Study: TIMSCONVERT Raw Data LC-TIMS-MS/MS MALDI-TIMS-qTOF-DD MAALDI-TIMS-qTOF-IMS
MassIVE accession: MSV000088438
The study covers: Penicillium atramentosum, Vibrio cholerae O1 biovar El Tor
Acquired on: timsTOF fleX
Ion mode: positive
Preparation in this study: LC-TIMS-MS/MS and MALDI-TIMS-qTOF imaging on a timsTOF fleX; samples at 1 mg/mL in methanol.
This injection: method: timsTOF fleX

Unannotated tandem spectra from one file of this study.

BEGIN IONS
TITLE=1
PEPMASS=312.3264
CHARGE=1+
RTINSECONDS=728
312.3307 100
312.3279 35
312.3335 20
312.3642 20
312.3251 19
312.3223 18
312.3670 9
312.2246 3
END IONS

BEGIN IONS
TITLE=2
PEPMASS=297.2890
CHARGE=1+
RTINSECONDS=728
256.2713 100
256.2663 56
297.2928 45
186.2281 44
297.2901 43
255.2932 42
254.2868 36
254.2818 34
102.1301 30
254.2893 28
276.1048 28
224.2455 22
280.2586 20
200.2363 16
END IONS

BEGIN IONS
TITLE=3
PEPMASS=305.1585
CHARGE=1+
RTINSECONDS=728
305.1586 100
305.1559 54
305.1614 28
158.0205 20
END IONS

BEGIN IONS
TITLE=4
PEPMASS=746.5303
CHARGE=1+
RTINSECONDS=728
273.1926 100
117.0928 73
234.1785 54
175.1371 52
349.2633 52
300.7331 50
360.2549 50
187.1350 50
141.1617 49
379.7498 49
299.7337 48
215.1509 47
744.0156 47
103.0777 46
133.0925 45
444.8390 44
272.1827 44
470.9894 44
END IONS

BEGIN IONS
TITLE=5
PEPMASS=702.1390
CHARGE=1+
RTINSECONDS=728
700.4354 100
173.0957 96
307.8644 71
543.3250 63
702.1470 61
542.4081 60
200.1223 59
442.9545 57
111.1193 56
287.9347 55
315.0988 54
700.2137 54
287.1871 53
173.1539 52
287.1817 52
444.9356 52
699.8374 52
699.8500 51
END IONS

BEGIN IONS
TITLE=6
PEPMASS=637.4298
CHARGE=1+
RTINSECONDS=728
243.1770 100
243.1795 77
637.4332 73
395.7620 65
117.0962 65
535.0286 64
635.6709 61
635.1610 58
391.2636 56
258.8404 55
99.0805 53
243.1819 49
418.9889 49
129.0903 47
191.1316 47
191.1294 46
635.7665 45
431.0426 43
END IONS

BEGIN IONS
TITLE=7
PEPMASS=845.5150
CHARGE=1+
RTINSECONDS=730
845.5250 100
845.5158 75
130.1591 59
227.2419 43
99.0837 38
149.1286 35
753.4724 32
95.0160 31
579.3339 31
426.3376 30
117.0911 29
227.2324 27
101.0963 26
129.1101 26
843.5640 26
147.0938 25
178.1594 25
178.1425 24
END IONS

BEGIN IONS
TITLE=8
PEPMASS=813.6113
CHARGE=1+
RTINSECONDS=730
171.1406 100
171.1427 80
813.6158 41
171.1386 37
813.6068 24
813.6203 23
171.1448 22
255.2301 17
683.4302 16
118.1211 14
255.2377 14
485.2598 13
813.6113 13
127.1478 12
172.1448 11
172.1427 11
811.5302 11
656.4565 11
END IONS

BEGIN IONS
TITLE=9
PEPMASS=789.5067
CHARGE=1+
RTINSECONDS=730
789.5149 100
789.5104 47
789.5060 17
125.0556 16
141.0566 14
134.0916 12
697.4608 11
641.4572 10
175.0743 10
127.0480 9
696.4344 9
117.0689 9
127.1532 9
357.2349 9
378.2331 8
515.2858 8
669.4318 7
415.2709 7
END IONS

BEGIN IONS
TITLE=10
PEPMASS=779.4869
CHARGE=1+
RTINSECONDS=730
779.4941 100
779.4808 31
777.4835 29
777.4923 8
179.1098 5
365.1393 5
127.0409 5
647.4868 4
777.5496 4
723.4354 3
123.0824 3
743.4510 3
435.2095 2
103.0424 1
END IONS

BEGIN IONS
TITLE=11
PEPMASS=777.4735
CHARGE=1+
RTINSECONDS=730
777.4835 100
775.5504 21
691.4391 15
775.5812 10
568.3636 9
181.0481 9
435.1996 8
606.3777 7
179.1056 7
417.1988 7
241.1261 7
662.4503 7
417.2731 6
775.5151 6
695.4756 6
775.6252 6
447.3222 4
685.4642 3
END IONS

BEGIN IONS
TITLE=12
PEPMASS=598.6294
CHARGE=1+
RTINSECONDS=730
598.6354 100
598.6277 41
506.5702 10
268.3042 6
END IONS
